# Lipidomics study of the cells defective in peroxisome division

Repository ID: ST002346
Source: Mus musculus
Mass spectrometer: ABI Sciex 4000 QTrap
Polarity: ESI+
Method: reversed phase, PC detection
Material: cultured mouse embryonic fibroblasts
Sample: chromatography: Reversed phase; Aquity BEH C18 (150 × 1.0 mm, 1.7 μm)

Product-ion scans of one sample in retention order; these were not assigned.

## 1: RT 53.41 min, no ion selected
strong (>30%): 788.6 789.0 789.6 789.8 790.1
medium (5-30%): 762.6 763.0 790.5 790.7 791.0

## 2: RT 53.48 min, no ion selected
strong (>30%): 788.9 789.9
medium (5-30%): 762.5 763.0 763.7 790.5 790.9 814.5 814.9 815.2

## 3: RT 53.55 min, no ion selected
strong (>30%): 788.8 789.3 789.5 789.9
medium (5-30%): 762.9 788.1 811.9 814.5 814.8 815.1

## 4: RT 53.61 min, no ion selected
strong (>30%): 788.6 789.0 789.4 789.6 790.0 814.7 815.0
medium (5-30%): 811.6 811.9 815.3

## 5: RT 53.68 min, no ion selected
strong (>30%): 788.8 789.6 789.8 790.0 811.8 814.6 814.7 815.0
medium (5-30%): 811.6 812.1

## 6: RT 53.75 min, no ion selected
strong (>30%): 788.2 788.6 788.9 789.5 789.9 811.7 812.0 814.6 815.1
medium (5-30%): 811.5

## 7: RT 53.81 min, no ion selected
strong (>30%): 788.6 788.9 789.7 790.0 811.9 814.6 814.9
medium (5-30%): 759.8 760.0 760.5

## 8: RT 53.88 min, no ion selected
strong (>30%): 759.7 760.9 788.5 788.9 789.3 789.7 789.9 811.9 814.8 815.0

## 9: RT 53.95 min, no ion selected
strong (>30%): 759.6 788.4 788.7 789.0 789.3 789.5 789.7 812.1 814.7 815.0

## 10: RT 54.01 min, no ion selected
strong (>30%): 760.0 760.8 788.5 788.8 789.0 789.8 812.0 814.7 815.0 815.3

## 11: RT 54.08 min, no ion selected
strong (>30%): 760.1 760.8 786.1 788.4 788.7 789.0 789.9 811.7 812.0 814.4

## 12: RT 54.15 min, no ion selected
strong (>30%): 759.7 788.2 788.7 789.0 789.5 789.7 790.0 811.7 812.0 815.0
